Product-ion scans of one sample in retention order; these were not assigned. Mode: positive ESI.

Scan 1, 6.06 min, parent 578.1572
#MZ|RA
98.981|35
104.095|29
104.109|67
112.990|26
113.057|32
149.031|27
151.128|29
158.038|33
184.068|63
189.153|27
236.984|40
240.091|25
264.992|27
268.030|25
268.148|26
295.197|33
296.071|30
297.070|33
340.150|27
370.224|34
422.025|43
422.513|28
423.215|38
459.246|100
477.984|41
518.258|27
518.315|44
578.156|35

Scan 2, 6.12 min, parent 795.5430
#MZ|RA
127.073|4
193.121|3
205.157|2
219.064|3
233.183|4
322.126|2
341.210|4
376.248|5
437.191|3
458.128|2
497.278|7
499.229|3
499.375|4
500.205|2
520.060|3
597.521|4
672.964|3
679.038|4
681.430|3
691.929|4
711.917|3
724.416|3
729.945|4
736.432|3
759.491|3
777.501|4
793.370|3
795.542|100

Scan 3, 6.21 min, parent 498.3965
#MZ|RA
123.046|18
125.005|21
140.065|17
144.955|17
167.989|12
173.154|15
175.129|16
179.144|14
184.074|100
191.023|13
202.129|11
210.098|6
215.085|14
242.123|14
248.889|11
251.100|13
263.206|8
265.958|17
269.111|17
278.132|7
307.220|17
309.207|13
315.162|11
334.170|13
385.126|12
442.782|9
445.791|9
466.316|15

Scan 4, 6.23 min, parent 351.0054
#MZ|RA
117.056|98
179.004|57
185.116|87
186.096|99
209.133|91
235.048|59
255.936|33
268.130|64
268.249|74
307.198|64
314.307|31
335.169|100

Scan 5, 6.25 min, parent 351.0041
#MZ|RA
171.121|65
177.011|90
217.105|57
232.011|24
247.179|100
251.164|62
287.952|34
301.223|68
329.177|64
331.983|55
340.170|84
349.237|29

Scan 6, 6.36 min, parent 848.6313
#MZ|RA
99.075|39
115.077|49
117.091|100
181.154|35
184.079|40
187.150|31
196.114|33
199.150|31
210.999|41
233.171|37
251.191|39
288.191|41
291.214|59
299.259|51
343.153|31
349.222|36
364.192|32
397.190|40
451.338|31
457.711|37
475.289|58
502.323|40
504.155|33
523.390|34
570.168|39
581.438|32
634.112|31
730.968|40

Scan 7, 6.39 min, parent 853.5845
#MZ|RA
151.108|4
231.046|3
239.234|5
256.136|6
278.914|3
299.175|4
306.096|5
333.187|3
360.182|4
387.813|4
423.283|5
497.294|5
500.314|3
523.475|4
524.465|4
540.668|4
557.342|3
575.352|3
577.501|3
597.172|4
597.513|3
603.534|3
667.045|6
723.035|3
810.430|3
849.513|3
851.563|3
853.584|100

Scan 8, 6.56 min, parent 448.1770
#MZ|RA
131.088|27
139.074|8
167.994|10
175.139|12
193.078|11
212.057|14
219.034|9
232.036|14
239.147|9
247.181|14
248.150|8
252.925|14
258.155|7
261.915|7
286.151|9
309.202|14
336.976|12
353.211|12
365.144|12
367.166|8
379.174|9
384.254|9
393.081|8
393.358|9
404.188|100
405.190|32
412.177|13
446.245|13

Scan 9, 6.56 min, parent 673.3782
#MZ|RA
102.063|20
111.044|73
129.056|48
147.065|14
155.071|97
156.073|25
173.082|100
175.076|15
191.151|14
211.134|61
217.108|76
218.112|12
221.084|18
229.143|22
255.160|38
256.165|25
263.233|13
273.154|13
313.194|13
339.175|18
379.210|12
401.221|61
401.267|15
402.226|18
404.188|12
445.249|27
630.377|15
673.380|31

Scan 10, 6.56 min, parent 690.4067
#MZ|RA
101.048|11
101.065|17
111.045|38
113.046|8
118.085|10
127.066|11
129.054|43
155.072|17
173.081|67
174.095|9
211.133|48
212.132|9
217.103|29
229.142|14
255.157|50
321.948|8
345.149|13
383.196|8
401.225|35
427.242|8
445.248|28
573.294|16
622.036|9
623.034|8
652.377|8
673.384|100
674.378|34
688.432|10

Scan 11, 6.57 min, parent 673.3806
#MZ|RA
101.061|14
111.046|24
133.084|13
147.086|16
153.052|11
155.071|83
156.073|11
173.081|71
175.112|17
184.071|30
193.111|12
211.144|26
217.106|100
229.143|27
249.102|11
255.168|41
256.163|18
345.162|16
401.227|33
405.105|11
445.238|25
483.286|32
486.513|12
537.215|13
555.273|11
573.282|17
621.819|14
673.383|41

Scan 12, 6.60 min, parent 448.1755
#MZ|RA
109.099|6
131.051|9
133.029|10
133.061|9
141.073|9
155.016|8
157.122|9
168.855|9
195.963|7
197.133|6
207.116|6
251.194|8
252.123|7
259.120|9
269.189|10
297.226|7
315.194|11
327.229|7
341.232|8
351.173|8
404.188|57
405.185|19
413.310|7
422.195|9
428.395|6
445.360|8
446.264|7
448.171|100

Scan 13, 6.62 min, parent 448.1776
#MZ|RA
121.091|12
137.067|13
171.116|14
189.133|11
191.106|37
192.110|14
201.128|12
215.146|12
215.178|14
228.182|11
232.023|16
270.192|11
275.101|11
287.195|19
288.202|14
294.230|15
301.212|14
302.221|14
315.234|13
392.346|11
404.181|97
405.188|13
409.343|14
410.351|17
427.356|18
428.353|17
445.360|12
448.178|100

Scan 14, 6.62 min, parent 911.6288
#MZ|RA
103.103|2
117.090|2
175.136|3
237.177|2
240.886|1
274.975|2
282.176|3
290.165|2
327.195|3
332.047|2
407.224|2
444.225|2
448.175|5
449.179|5
452.277|1
467.217|2
467.339|3
468.351|3
473.180|2
483.315|3
519.252|2
579.389|2
629.315|2
633.098|2
731.296|2
793.746|2
909.438|1
911.624|100

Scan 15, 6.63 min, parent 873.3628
#MZ|RA
404.184|30
405.187|4
448.175|100
449.180|24
450.170|7

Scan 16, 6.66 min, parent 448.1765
#MZ|RA
115.077|7
151.096|5
151.153|4
167.998|7
173.133|100
175.118|8
175.153|4
179.102|5
185.114|7
185.130|5
191.142|16
197.134|5
215.139|4
238.155|5
252.160|4
255.208|12
270.158|4
300.051|6
300.078|5
327.235|8
337.134|5
379.186|9
388.206|4
404.185|62
405.161|4
405.194|17
409.357|4
448.176|98

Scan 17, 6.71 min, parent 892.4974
#MZ|RA
448.176|17
449.175|6
467.311|100
468.317|25

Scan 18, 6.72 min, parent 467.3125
#MZ|RA
109.091|7
115.079|8
139.114|6
153.088|6
163.112|7
190.968|7
203.136|5
207.066|6
212.040|5
227.125|6
241.195|5
276.242|8
299.274|6
328.941|6
332.166|4
339.161|6
343.189|6
350.159|6
357.171|18
369.234|5
375.190|5
393.196|13
402.127|6
403.186|5
405.257|8
407.233|12
421.178|5
467.310|100

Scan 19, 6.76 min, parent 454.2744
#MZ|RA
119.085|13
135.080|15
136.083|8
161.097|47
171.120|21
173.131|11
190.161|10
224.061|11
224.123|7
239.139|100
240.153|10
241.148|7
247.135|10
295.194|8
301.133|15
313.208|12
316.815|8
317.182|13
321.290|15
322.247|9
327.232|12
331.222|7
353.258|10
355.201|11
389.255|7
393.197|10
399.002|9
438.294|8

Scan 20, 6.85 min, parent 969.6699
#MZ|RA
96.076|1
133.088|4
191.903|2
195.075|2
208.051|2
215.172|2
217.063|2
232.114|2
265.115|2
282.174|2
291.200|1
293.227|2
333.202|1
353.190|2
373.146|2
399.256|2
479.278|2
482.274|3
509.280|2
528.331|2
531.215|1
559.309|2
586.363|2
714.409|2
808.370|1
845.439|1
965.669|1
969.665|100

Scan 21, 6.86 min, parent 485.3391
#MZ|RA
115.074|31
117.093|85
164.965|22
175.134|97
177.054|33
210.111|54
213.142|25
218.110|27
232.166|25
240.231|27
255.157|29
271.150|23
273.171|40
285.220|23
301.218|47
313.183|33
313.201|43
326.232|34
331.212|100
366.180|21
380.197|34
387.228|43
389.267|47
398.733|28
411.194|39
429.288|31
447.293|51
448.310|35

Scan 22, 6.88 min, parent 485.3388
#MZ|RA
117.089|41
127.144|30
142.077|48
167.996|72
191.133|45
192.107|25
206.227|41
210.106|50
233.173|53
242.104|34
284.123|30
285.193|30
297.264|25
312.173|35
313.191|25
331.207|38
338.349|27
347.284|25
365.143|25
371.229|29
373.084|34
389.250|50
425.228|32
430.281|26
435.318|28
447.292|100
467.243|24
482.154|24

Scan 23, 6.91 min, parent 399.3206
#MZ|RA
115.963|62
133.966|30
163.109|34
165.093|38
177.156|61
180.953|32
182.112|28
186.127|38
187.997|26
192.007|34
196.036|48
206.966|40
207.030|56
214.054|49
251.923|38
295.112|27
298.130|35
304.980|63
337.201|61
357.149|51
357.191|31
359.189|100
360.201|48
363.316|29
374.163|38
375.164|27
379.320|34
397.373|34

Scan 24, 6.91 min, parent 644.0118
#MZ|RA
121.099|16
133.085|22
135.106|16
144.081|13
166.090|16
184.075|14
186.137|13
188.147|13
235.136|17
242.020|14
277.111|13
283.265|33
295.947|13
309.278|39
328.089|16
331.170|18
341.179|57
345.177|14
349.214|15
353.209|14
359.188|100
360.193|14
376.247|15
377.197|25
379.212|14
415.686|14
602.027|13
644.011|16

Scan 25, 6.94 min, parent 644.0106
#MZ|RA
143.073|12
157.097|13
163.143|14
177.112|23
195.098|17
196.911|23
205.124|13
215.138|14
227.143|12
238.114|13
290.202|15
327.169|11
341.181|100
342.177|33
359.185|45
360.198|13
377.165|12
377.207|16
425.211|14
454.116|13
482.283|13
495.277|12
500.289|11
502.281|12
569.318|17
579.345|11
642.505|12
644.015|15

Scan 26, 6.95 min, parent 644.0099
#MZ|RA
135.075|11
148.123|11
177.114|21
187.111|9
192.109|10
220.107|9
225.118|10
239.236|9
249.149|11
283.272|9
308.119|9
309.279|13
313.270|9
327.211|19
331.222|9
337.208|9
341.181|100
359.188|44
374.697|12
408.880|12
413.220|10
465.211|10
501.389|9
509.297|9
604.059|9
612.427|10
629.420|14
644.010|26

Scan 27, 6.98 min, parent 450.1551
#MZ|RA
107.048|12
135.081|100
136.081|16
155.071|5
260.019|8
261.029|5
316.087|9
394.084|17
395.094|9
450.155|15

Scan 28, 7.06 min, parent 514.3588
#MZ|RA
101.077|16
117.091|45
175.132|31
213.064|17
251.186|18
255.150|21
256.160|14
309.304|16
313.198|37
325.214|23
331.209|55
344.742|19
371.237|42
387.221|17
387.247|14
387.311|14
389.253|55
390.254|35
447.295|100
487.312|14
489.328|19
505.331|62
506.336|39
511.226|16
511.298|84
512.263|17
512.310|42
512.527|16

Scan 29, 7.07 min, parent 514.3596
#MZ|RA
117.088|48
157.120|15
175.131|44
198.129|21
205.068|19
215.165|16
229.190|14
233.169|22
256.266|18
267.190|47
297.064|21
313.195|28
315.245|16
331.214|32
343.245|14
371.179|19
371.240|56
387.235|28
389.247|78
445.281|17
447.292|100
448.303|27
503.308|17
505.337|63
511.204|44
511.306|42
512.206|23
512.304|20

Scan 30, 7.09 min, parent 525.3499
#MZ|RA
115.074|3
117.090|6
165.073|2
166.120|3
175.132|2
185.094|3
273.157|3
278.138|2
281.166|2
283.205|2
309.270|3
325.213|2
331.213|3
333.212|2
368.224|2
371.112|2
371.247|3
399.251|2
447.284|4
448.287|3
465.311|3
465.348|2
482.296|2
485.321|2
504.367|2
505.337|3
523.304|4
525.350|100

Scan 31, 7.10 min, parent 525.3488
#MZ|RA
135.087|2
157.123|3
184.071|3
193.177|3
199.119|2
233.984|2
264.235|2
295.204|2
325.788|3
331.203|4
370.185|3
371.195|2
389.254|6
390.240|2
429.292|2
441.331|2
446.276|2
447.297|3
448.297|4
462.220|2
483.311|2
490.337|3
506.302|2
506.340|5
522.323|2
522.615|3
522.860|2
525.350|100

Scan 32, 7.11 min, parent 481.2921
#MZ|RA
131.085|3
135.087|3
161.135|2
178.091|3
218.101|3
291.124|3
310.218|3
354.930|2
355.224|56
356.230|7
374.245|2
463.278|2
479.273|11
481.294|100

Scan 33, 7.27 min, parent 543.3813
#MZ|RA
115.078|18
117.090|83
118.096|20
144.078|15
147.142|15
175.134|68
233.172|47
255.160|22
274.164|18
313.196|15
314.195|21
331.208|69
332.207|16
389.251|97
390.253|21
391.251|17
433.236|14
445.279|16
447.297|100
448.316|24
481.298|26
502.405|19
505.329|52
506.345|15
507.335|30
541.317|18
541.375|29
543.384|15

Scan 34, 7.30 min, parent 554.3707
#MZ|RA
155.055|2
175.128|6
192.856|2
205.195|1
210.083|2
234.178|2
252.130|1
283.263|3
300.040|1
313.203|1
331.213|2
339.706|2
340.329|3
353.066|2
371.237|5
372.231|1
389.251|4
390.247|2
429.283|2
445.235|1
447.295|4
497.289|2
505.351|1
539.452|1
543.372|1
551.355|2
551.868|2
554.369|100

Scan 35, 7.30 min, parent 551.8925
#MZ|RA
117.093|91
123.112|20
140.076|20
157.126|20
159.102|24
166.087|24
173.131|20
175.132|87
197.110|22
202.170|22
233.173|61
242.111|21
252.140|33
255.155|26
283.265|35
307.226|20
313.195|43
340.327|34
348.676|20
389.254|66
396.226|25
421.224|19
447.295|100
448.295|59
454.371|21
478.329|40
503.318|27
505.335|34

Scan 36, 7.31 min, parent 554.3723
#MZ|RA
117.097|4
118.966|2
135.114|2
175.097|2
183.098|1
216.130|1
220.191|1
251.130|1
291.221|1
310.197|2
331.213|1
336.125|2
340.321|5
341.327|3
355.061|2
388.242|1
389.253|3
390.241|1
405.230|2
407.146|1
422.415|1
447.291|2
448.298|2
449.288|1
505.330|2
534.372|2
551.875|2
554.372|100

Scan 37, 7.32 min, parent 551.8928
#MZ|RA
133.090|35
157.125|38
197.126|39
215.122|47
233.177|32
273.170|35
277.215|39
283.271|47
309.128|40
311.179|33
311.287|32
313.215|36
331.221|33
351.246|48
368.267|29
376.147|29
378.319|29
389.250|31
390.251|33
447.297|100
448.261|37
457.196|29
481.290|37
503.320|27
505.330|91
517.525|38
531.269|40
549.313|48

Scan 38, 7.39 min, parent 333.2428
#MZ|RA
95.089|18
105.069|6
107.087|9
109.107|7
110.102|5
123.115|6
133.096|8
143.059|8
149.120|12
152.108|7
158.114|11
167.979|11
171.120|8
185.134|7
191.112|8
195.088|19
199.150|6
215.146|14
217.125|6
224.130|100
227.150|11
286.258|6
295.190|5
311.195|5
317.201|5

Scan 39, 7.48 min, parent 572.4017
#MZ|RA
99.084|19
108.087|13
117.091|41
157.122|21
175.135|73
197.113|16
233.173|50
266.138|24
273.170|18
311.297|16
313.203|43
331.204|19
371.238|21
389.249|100
445.273|19
447.295|61
448.299|14
487.325|15
503.307|18
504.326|19
505.342|47
506.345|32
507.345|19
561.351|21
563.371|31
564.380|15
569.368|22
569.858|14

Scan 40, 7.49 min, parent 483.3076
#MZ|RA
119.042|7
158.012|3
159.116|3
168.002|3
169.102|3
181.089|7
246.186|3
247.207|3
256.262|4
297.282|4
317.262|4
321.193|4
323.196|3
330.132|4
355.227|6
357.242|66
358.245|12
371.685|4
372.228|6
418.212|3
421.228|3
422.342|7
441.329|3
481.297|8
481.350|8
481.434|5
483.308|100

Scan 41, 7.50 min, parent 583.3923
#MZ|RA
117.086|3
146.093|1
151.115|1
157.119|1
175.139|1
191.112|1
203.172|1
230.111|1
233.171|2
245.231|2
250.169|1
329.703|1
331.208|2
335.156|1
371.242|1
389.256|3
447.292|3
448.312|2
475.990|1
489.343|1
505.325|3
506.287|1
549.212|1
558.020|1
563.374|2
565.503|1
574.259|1
583.393|100

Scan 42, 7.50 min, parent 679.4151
#MZ|RA
107.052|1
165.141|2
184.076|1
187.088|1
193.097|2
201.167|1
207.121|1
222.919|2
247.094|2
251.132|1
267.120|2
268.133|2
319.195|2
324.189|2
331.170|2
335.179|2
364.260|2
400.334|1
416.177|2
499.147|1
528.325|1
559.308|1
609.338|1
618.393|2
621.360|2
677.369|2
677.467|1
679.419|100

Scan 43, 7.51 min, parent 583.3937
#MZ|RA
140.066|1
159.949|1
169.985|1
171.118|1
175.137|2
176.131|2
205.099|1
233.177|2
234.178|1
259.243|3
265.224|1
287.245|1
313.222|2
327.218|1
331.214|1
347.190|1
371.239|1
389.247|3
447.292|3
487.325|1
505.331|3
506.336|2
551.356|1
558.013|2
563.372|2
564.385|3
581.321|1
583.392|100

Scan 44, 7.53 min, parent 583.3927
#MZ|RA
117.090|2
133.100|2
147.116|2
176.139|3
182.201|2
205.151|3
221.152|2
233.173|3
259.242|6
287.250|3
301.140|2
331.199|3
333.238|2
361.180|2
377.160|2
385.181|2
389.248|4
392.272|2
408.497|2
409.322|2
421.278|2
447.294|3
489.378|2
503.317|2
505.348|2
558.029|2
563.383|2
583.391|100

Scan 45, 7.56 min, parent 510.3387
#MZ|RA
105.069|25
127.079|8
132.047|7
136.086|5
143.089|5
146.074|8
161.096|32
190.168|5
191.144|20
191.171|7
192.141|5
197.074|6
239.042|5
239.089|8
239.141|100
240.156|5
254.249|5
256.264|13
278.188|6
281.159|7
283.263|16
295.204|37
296.204|11
343.199|7
344.219|5
370.280|7
467.275|6
508.324|5

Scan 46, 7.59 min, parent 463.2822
#MZ|RA
131.042|2
163.062|2
281.203|2
355.224|38
356.225|6
357.234|4
405.301|2
458.264|2
463.282|100

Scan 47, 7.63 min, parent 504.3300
#MZ|RA
107.052|4
119.088|5
162.127|8
169.044|4
175.055|4
190.124|23
211.040|4
216.106|5
218.124|7
236.131|30
237.137|4
247.089|4
254.138|22
315.186|4
324.096|4
332.185|8
333.181|11
388.239|9
390.185|6
392.198|15
393.212|6
444.309|35
445.315|7
463.282|4
465.298|4
502.322|4
502.435|5
504.324|100

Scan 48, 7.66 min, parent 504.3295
#MZ|RA
147.119|10
161.128|5
162.132|5
163.117|9
184.072|10
190.122|14
191.134|7
192.103|5
208.138|6
209.136|7
216.099|10
234.111|11
235.117|5
236.129|39
237.133|13
252.127|7
254.142|15
255.142|10
303.155|10
330.166|11
332.182|18
341.304|5
388.241|10
392.204|18
442.289|6
444.308|36
445.316|11
504.329|100

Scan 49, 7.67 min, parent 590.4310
#MZ|RA
99.082|44
107.089|17
108.087|19
115.075|51
117.090|51
118.092|28
124.054|20
157.121|36
157.147|19
158.124|22
175.133|28
215.165|23
233.172|31
234.142|18
234.181|19
244.138|16
245.143|16
262.146|26
280.155|39
309.221|17
367.261|16
418.219|55
470.322|24
474.269|17
478.243|16
530.337|100
531.348|63
588.342|23

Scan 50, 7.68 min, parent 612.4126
#MZ|RA
117.095|1
145.065|1
157.103|1
175.130|2
177.117|1
186.126|2
215.081|1
217.107|1
228.091|1
244.211|1
251.222|1
254.148|2
255.148|1
283.259|3
288.119|1
313.196|3
341.223|1
391.252|1
446.312|1
447.302|3
448.303|3
487.340|1
488.359|1
505.343|4
506.341|2
545.363|1
563.384|3
612.415|100

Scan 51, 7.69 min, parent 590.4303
#MZ|RA
108.087|17
115.075|20
117.072|30
117.089|93
117.107|15
157.122|94
158.131|16
159.142|19
175.133|100
176.139|13
215.166|16
233.176|78
234.146|32
239.113|13
251.186|36
259.142|16
262.138|16
280.165|16
426.294|14
461.365|15
530.346|32
531.307|13
531.346|14
581.996|13
587.409|32
588.363|40
588.425|32
588.894|17

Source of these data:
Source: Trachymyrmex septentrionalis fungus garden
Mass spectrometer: maXis
Method: C18 UHPLC, maXis Q-TOF ESI
Material: fungus garden
Extract: DCM:MeOH 2:1
Title: 20180213 NSF FGA metadata MassIVE
Repository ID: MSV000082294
